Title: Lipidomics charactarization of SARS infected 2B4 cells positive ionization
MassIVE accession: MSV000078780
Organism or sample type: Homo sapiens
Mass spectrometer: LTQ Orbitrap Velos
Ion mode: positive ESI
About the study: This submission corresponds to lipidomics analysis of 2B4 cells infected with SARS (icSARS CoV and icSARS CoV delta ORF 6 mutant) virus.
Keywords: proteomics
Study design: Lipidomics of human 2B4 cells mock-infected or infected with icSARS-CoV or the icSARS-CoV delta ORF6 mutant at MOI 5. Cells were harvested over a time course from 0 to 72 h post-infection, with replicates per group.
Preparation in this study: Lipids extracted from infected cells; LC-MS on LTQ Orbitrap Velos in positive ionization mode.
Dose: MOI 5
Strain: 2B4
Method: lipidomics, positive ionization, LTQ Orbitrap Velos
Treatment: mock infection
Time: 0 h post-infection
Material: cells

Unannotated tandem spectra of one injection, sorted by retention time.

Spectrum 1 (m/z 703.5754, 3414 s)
184.0450 999
339.2815 63
340.2775 87
364.2516 310
365.2603 275
685.5864 252
703.5686 23

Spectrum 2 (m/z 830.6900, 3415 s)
184.0269 999
185.0134 152
186.0672 42
631.6161 31
645.7748 28
668.6806 141
689.7439 95
771.5528 75
787.5994 121
788.7062 36
812.7111 112

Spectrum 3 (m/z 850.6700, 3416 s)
146.9813 9
184.0729 238
484.3232 6
645.6165 5
667.5995 5
791.5910 7
850.6728 999

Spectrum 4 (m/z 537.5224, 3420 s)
113.1125 67
127.0965 125
137.1220 73
141.1173 173
151.0924 52
155.1032 251
169.1463 176
183.1313 99
225.2318 373
239.1896 158
263.2569 250
281.2246 999
282.1607 74
297.2586 315
309.2996 65
504.1259 173
520.0468 634
521.1311 110

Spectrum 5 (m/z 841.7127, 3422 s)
184.0284 999
656.6072 120
717.6673 42
823.7729 297

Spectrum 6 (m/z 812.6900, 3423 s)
184.0366 50
264.2470 36
265.2198 31
385.3873 21
619.7097 52
620.6796 58
627.5975 173
630.7112 210
631.6957 858
632.6737 999
633.6959 101
634.6891 98
648.7034 93
649.6965 380
650.6724 436
752.6105 27
753.5956 32
794.7206 22

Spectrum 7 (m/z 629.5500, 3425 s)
262.2272 106
263.2100 39
264.2426 999
265.1742 21
267.2410 31
271.1581 48
289.2099 38
341.2679 547
342.2791 271
343.2862 142
345.2510 136
384.4082 27
408.4108 78
537.6157 22
600.7504 30
602.7545 26
611.5869 35
612.6702 62

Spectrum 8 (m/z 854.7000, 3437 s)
184.0125 999
185.0058 64
655.5961 160
713.6646 204
794.6384 136
795.6355 149
796.7184 31
836.6562 75

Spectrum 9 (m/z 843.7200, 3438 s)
184.0255 999
185.0227 219
186.0083 59
459.2589 67
505.2380 120
658.6280 56
681.7486 43
784.5862 41
785.6337 62
824.8145 97
825.7485 337
826.5994 47

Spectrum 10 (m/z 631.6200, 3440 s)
145.9799 57
197.7684 45
212.1732 59
264.2682 999
265.2711 399
282.2778 101
283.2783 62
334.9122 54

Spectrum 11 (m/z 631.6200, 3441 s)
264.2474 999
265.2438 347
282.2668 58
283.2571 20
366.3735 25
384.3936 26
408.3937 31
600.6672 80
601.6628 108
612.6705 503
613.6457 693

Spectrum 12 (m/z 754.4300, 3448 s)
339.9774 170
340.9708 52
361.3393 129
362.3515 342
363.3161 102
364.3340 37
365.2992 33
379.3409 311
380.3817 999
392.2881 388
393.2848 138
394.2772 59
613.5794 262
695.5229 177
711.6492 100
735.6576 42
736.8462 236
737.4750 354

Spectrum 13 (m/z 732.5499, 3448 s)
184.0405 999
313.2617 29
341.2843 63
364.2471 142
369.3326 42
392.2803 271
393.2821 37
394.3599 20
420.3081 190
591.5905 116
714.5594 106

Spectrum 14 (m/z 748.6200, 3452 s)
184.0155 999
184.9975 82
186.0665 24
364.2348 317
385.2275 124
390.2398 21
563.5919 20
607.5818 172
730.4817 65

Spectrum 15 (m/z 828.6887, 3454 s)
184.0203 320
629.5939 33
687.6561 999
688.4014 36
810.7258 134

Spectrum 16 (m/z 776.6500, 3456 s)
184.0043 999
184.9896 55
385.2422 158
387.2580 34
390.2448 87
392.2908 418
577.5522 84
591.5771 185
635.5502 69
733.6223 31
758.5783 78

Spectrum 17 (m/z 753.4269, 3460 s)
340.0263 165
361.4038 290
379.4044 999
735.1622 27
736.3940 385

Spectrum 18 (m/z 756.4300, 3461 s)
184.0020 120
340.1051 70
342.0298 207
362.4318 302
363.4053 102
364.3762 126
379.3894 253
380.3834 999
381.4288 142
382.3413 249
390.2215 136
392.4127 106
393.3661 75
420.4312 77
615.5516 68
697.5383 251
738.5582 182
739.4221 597

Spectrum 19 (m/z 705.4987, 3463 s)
184.0730 968
185.0766 52
327.0774 362
453.2180 807
579.3583 999
705.4991 617

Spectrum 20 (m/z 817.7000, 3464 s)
184.0321 999
185.0182 220
186.0283 69
632.6480 44
758.6058 20
798.7905 79
799.7427 227

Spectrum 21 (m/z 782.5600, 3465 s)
146.9815 146
184.0730 999
577.5182 67
599.5002 109

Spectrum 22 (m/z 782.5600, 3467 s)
184.0360 288
391.3699 22
392.3120 54
393.3735 21
420.3640 57
599.5507 176
602.6763 34
627.6028 28
641.6237 118
723.5632 999
739.6403 47
764.6777 28

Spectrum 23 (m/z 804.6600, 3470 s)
184.0093 999
185.0060 171
185.9908 38
420.3104 24
605.5737 83
663.6458 100
680.6461 48
745.4962 38
786.6937 38

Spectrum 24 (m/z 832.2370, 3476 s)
91.0572 46
149.0445 231
167.0549 97
184.0729 504
221.0837 343
225.0423 169
239.0942 184
281.0503 264
285.0088 285
299.0609 453
341.0168 117
344.9758 117
355.0690 999
359.0274 278
400.9837 71
415.0348 190
418.9934 56
429.0881 41

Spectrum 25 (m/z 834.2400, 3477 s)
149.0444 221
184.0729 999
221.0837 256
222.0833 78
225.0425 135
239.0945 156
281.0507 197
283.0469 81
285.0086 167
299.0612 336
300.0620 107
301.0580 121
355.0690 552
356.0692 276
357.0666 332
359.0276 151
361.0256 97
415.0350 76

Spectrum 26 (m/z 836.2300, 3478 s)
184.0342 203
281.0434 139
282.0282 104
283.0230 164
355.0741 405
356.0647 412
357.0697 749
358.0626 292
359.0645 196
431.1099 101
474.3938 423
475.4136 146
505.1460 127
651.5855 999
656.6819 101
695.6967 127
776.6337 188
777.6451 104

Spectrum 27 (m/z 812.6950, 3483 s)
120.9660 26
184.0730 999
185.0769 47
207.9976 144
264.2680 106
265.2717 57
341.3035 58
605.5500 23
627.5312 47
650.6396 25

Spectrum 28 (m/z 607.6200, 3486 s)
266.2646 220
267.2559 148
284.2628 51
285.2737 37
340.3588 31
341.3535 31
495.2821 20
551.3632 197
588.6790 124
589.6634 999
590.6528 27
607.6185 39

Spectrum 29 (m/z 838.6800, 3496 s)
146.9814 213
184.0729 261
614.6211 25
615.6256 27
654.6139 800
655.6182 999
778.6057 160
779.6104 233

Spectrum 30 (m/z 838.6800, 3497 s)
653.6125 222
654.6511 40
655.6569 42
778.6686 999
779.6568 997
780.6691 60
791.5930 33
